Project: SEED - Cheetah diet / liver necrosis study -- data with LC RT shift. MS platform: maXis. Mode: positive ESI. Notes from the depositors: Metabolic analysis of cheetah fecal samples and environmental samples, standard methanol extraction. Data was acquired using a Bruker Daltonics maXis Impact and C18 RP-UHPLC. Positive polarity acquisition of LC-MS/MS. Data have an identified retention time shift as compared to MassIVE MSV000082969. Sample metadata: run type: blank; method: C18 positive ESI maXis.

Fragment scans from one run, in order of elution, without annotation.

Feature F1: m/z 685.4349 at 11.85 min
- 90.9775 52
- 101.0699 24
- 107.9656 41
- 123.0395 71
- 132.9865 35
- 158.9668 62
- 175.0322 35
- 211.0894 24
- 216.9186 58
- 226.9512 99
- 243.9382 36
- 683.3513 41
- 683.4194 58
- 683.6397 35
- 685.4356 999

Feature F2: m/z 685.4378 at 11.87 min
- 107.9709 33
- 132.9870 53
- 158.9626 54
- 181.0813 41
- 191.0286 30
- 211.0976 34
- 216.9224 44
- 218.9230 35
- 226.9508 103
- 227.9590 28
- 237.1093 61
- 294.9350 33
- 295.1551 28
- 323.1472 41
- 363.1799 33
- 483.2644 33
- 683.3439 32
- 683.3817 29
- 683.4375 82
- 683.5925 34
- 685.4329 999

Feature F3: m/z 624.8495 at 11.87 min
- 90.9752 14
- 123.0413 15
- 132.9853 24
- 148.9837 12
- 158.9631 81
- 181.0849 14
- 193.0877 22
- 209.0834 13
- 216.9228 38
- 218.9167 21
- 226.9509 70
- 232.9213 13
- 253.1404 13
- 259.1271 11
- 331.9526 12
- 393.9636 29
- 413.9867 13
- 455.9924 25
- 475.9983 31
- 477.9937 52
- 540.0037 106
- 541.0060 17
- 558.0209 41
- 602.0212 14
- 621.4178 19
- 622.0286 999
- 622.4200 13
- 623.0309 212

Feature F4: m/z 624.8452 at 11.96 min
- 90.9760 28
- 123.0408 23
- 147.0018 20
- 158.9643 93
- 206.9772 13
- 216.9238 61
- 218.9182 22
- 223.0938 18
- 226.9511 49
- 237.1083 15
- 265.1086 12
- 323.1463 13
- 331.9490 22
- 351.9582 14
- 373.9599 12
- 393.9721 34
- 413.9861 12
- 415.9713 27
- 457.9863 19
- 475.9964 33
- 477.9872 35
- 540.0056 107
- 541.0120 16
- 558.0161 42
- 621.4177 15
- 621.9253 18
- 622.0278 999
- 623.0326 194

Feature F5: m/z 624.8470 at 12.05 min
- 90.9764 22
- 158.9642 47
- 216.9211 39
- 218.9183 23
- 226.9516 74
- 227.9523 12
- 269.9339 12
- 290.9242 12
- 294.9359 14
- 331.9543 19
- 353.9599 13
- 393.9665 27
- 395.9586 10
- 413.9774 27
- 414.9667 13
- 415.9687 18
- 455.9877 20
- 475.9953 23
- 477.9922 33
- 540.0067 94
- 541.0109 22
- 558.0143 46
- 621.3497 11
- 621.4092 19
- 622.0275 999
- 623.0315 178
- 623.3341 11

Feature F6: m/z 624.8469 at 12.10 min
- 80.9475 10
- 90.9763 17
- 158.9640 42
- 216.9224 58
- 218.9201 30
- 226.9517 94
- 269.9375 13
- 331.9503 21
- 352.8978 12
- 393.9726 30
- 411.9860 10
- 413.9844 14
- 415.9673 18
- 455.9836 22
- 475.9948 25
- 476.9999 12
- 477.9872 34
- 540.0069 101
- 541.0110 14
- 558.0201 35
- 621.4128 10
- 622.0291 999
- 623.0305 156

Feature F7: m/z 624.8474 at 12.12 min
- 90.9764 24
- 158.9637 63
- 216.9217 74
- 218.9191 17
- 226.9507 86
- 269.9377 13
- 289.9429 11
- 331.9536 22
- 393.9727 31
- 413.9758 16
- 415.9745 15
- 455.9867 23
- 475.9930 29
- 477.9899 40
- 540.0053 118
- 541.0090 15
- 558.0176 42
- 622.0269 999
- 623.0312 150
